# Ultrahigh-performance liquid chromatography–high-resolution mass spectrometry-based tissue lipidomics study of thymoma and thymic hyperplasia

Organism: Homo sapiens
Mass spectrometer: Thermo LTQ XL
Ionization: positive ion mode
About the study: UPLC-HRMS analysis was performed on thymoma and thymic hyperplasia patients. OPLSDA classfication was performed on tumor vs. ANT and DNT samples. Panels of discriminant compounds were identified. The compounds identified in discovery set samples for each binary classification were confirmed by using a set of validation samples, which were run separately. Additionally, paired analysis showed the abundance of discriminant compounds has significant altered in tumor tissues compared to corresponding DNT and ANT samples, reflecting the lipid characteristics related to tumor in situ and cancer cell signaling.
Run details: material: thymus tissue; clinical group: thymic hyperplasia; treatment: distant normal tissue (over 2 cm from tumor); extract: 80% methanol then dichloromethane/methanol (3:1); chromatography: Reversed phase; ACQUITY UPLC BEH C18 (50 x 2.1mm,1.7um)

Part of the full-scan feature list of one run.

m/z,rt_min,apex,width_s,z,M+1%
145.169,13.84,5.9e4,29,-,-
690.601,13.86,1.5e4,11,1,42
662.569,13.86,1.1e4,12,-,-
330.336,13.88,2.6e4,141,-,-
530.345,13.88,2.0e4,128,-,-
586.538,13.88,4.2e3,17,1,50
198.699,13.88,3.9e3,9,-,-
782.603,13.90,1.7e4,13,1,51
196.816,13.90,6.2e3,12,-,-
457.434,13.90,4.2e3,82,-,-
480.306,13.92,2.1e4,10,1,18
824.649,13.92,6.4e3,17,1,63
196.814,13.92,6.0e3,27,-,-
304.299,13.92,5.2e3,90,-,-
803.659,13.92,4.6e3,12,1,40
663.572,13.92,4.2e3,12,-,-
358.367,13.93,2.9e4,137,1,17
818.684,13.93,5.8e3,24,1,57
617.509,13.93,5.8e3,13,1,60
812.612,13.93,4.4e3,11,1,70
792.668,13.93,4.0e3,24,-,-
845.606,13.95,7.5e3,12,-,-
988.813,13.95,5.6e3,34,-,-
665.490,13.95,5.3e3,8,-,-
374.361,13.95,4.7e3,41,-,-
198.695,13.95,4.6e3,12,-,-
876.681,13.97,2.1e4,11,1,49
818.588,13.97,2.1e4,54,1,39
402.392,13.97,3.6e3,38,-,-
844.602,14.02,8.4e3,30,-,-
273.493,14.02,4.8e3,18,-,-
643.524,14.04,8.6e3,9,-,-
196.818,14.04,6.1e3,15,-,-
691.505,14.04,4.2e3,16,1,37
634.612,14.06,6.4e4,10,1,28
976.815,14.10,2.2e4,12,1,56
430.407,14.10,2.2e4,43,-,-
730.572,14.10,1.4e4,20,1,43
946.767,14.10,4.3e3,19,-,-
948.783,14.12,1.9e4,20,1,56
826.665,14.12,1.1e4,17,1,51
464.372,14.12,5.8e3,13,-,-
623.643,14.13,1.7e4,8,1,37
760.582,14.13,1.1e4,11,1,38
578.585,14.15,5.8e4,8,1,29
788.614,14.15,1.3e4,17,1,51
974.797,14.15,1.3e4,16,1,62
416.372,14.15,5.3e3,21,-,-
1070.780,14.15,4.1e3,13,1,56
1108.770,14.17,5.6e4,9,1,56
692.616,14.17,2.6e4,9,1,37
800.652,14.17,1.7e4,12,1,47
1125.795,14.17,1.5e4,8,1,53
572.486,14.17,1.1e4,26,1,41
488.392,14.17,4.7e3,32,-,-
431.382,14.17,4.5e3,22,-,-
1132.727,14.17,4.0e3,8,-,-
664.585,14.19,2.5e4,9,1,36
516.424,14.19,2.4e4,25,1,28
956.788,14.19,1.8e4,9,1,59
928.757,14.19,9.3e3,11,-,-
600.517,14.19,4.7e3,24,-,-
644.527,14.19,3.7e3,19,-,-
125.070,14.21,3.7e3,64,-,-
852.681,14.22,2.5e4,10,1,53
1134.783,14.22,1.5e4,9,1,69
656.580,14.22,1.0e4,33,-,-
640.574,14.22,7.9e3,9,-,-
973.791,14.22,6.9e3,10,-,-
1151.813,14.22,5.0e3,7,1,58
716.638,14.24,2.9e4,8,1,43
688.606,14.24,1.0e4,8,1,43
196.819,14.24,7.8e3,14,-,-
813.579,14.24,5.9e3,17,-,-
954.773,14.24,5.3e3,14,1,70
1000.812,14.24,3.8e3,13,-,-
883.645,14.26,4.2e4,8,1,47
835.663,14.26,2.9e4,9,1,47
813.633,14.26,1.7e4,8,1,37
825.658,14.26,9.2e3,6,2,95
813.591,14.26,5.9e3,18,-,-
813.790,14.26,5.5e3,18,1,55
1017.622,14.26,5.2e3,6,-,-
926.740,14.26,3.7e3,11,-,-
732.588,14.28,2.0e4,8,1,39
951.631,14.28,5.3e3,8,1,67
972.730,14.29,1.3e4,7,1,45
814.612,14.29,8.8e3,7,-,-
203.423,14.29,8.5e3,18,-,-
814.760,14.29,6.3e3,18,-,-
786.599,14.29,5.2e3,17,-,-
595.611,14.29,5.1e3,19,1,53
203.674,14.29,4.4e3,17,-,-
814.738,14.31,9.2e3,10,1,42
892.675,14.31,6.8e3,9,1,65
787.615,14.33,2.2e4,11,1,49
813.737,14.33,1.7e4,12,1,31
787.515,14.33,6.3e3,11,3,75
532.543,14.33,6.2e3,11,-,-
813.833,14.33,5.0e3,14,-,-
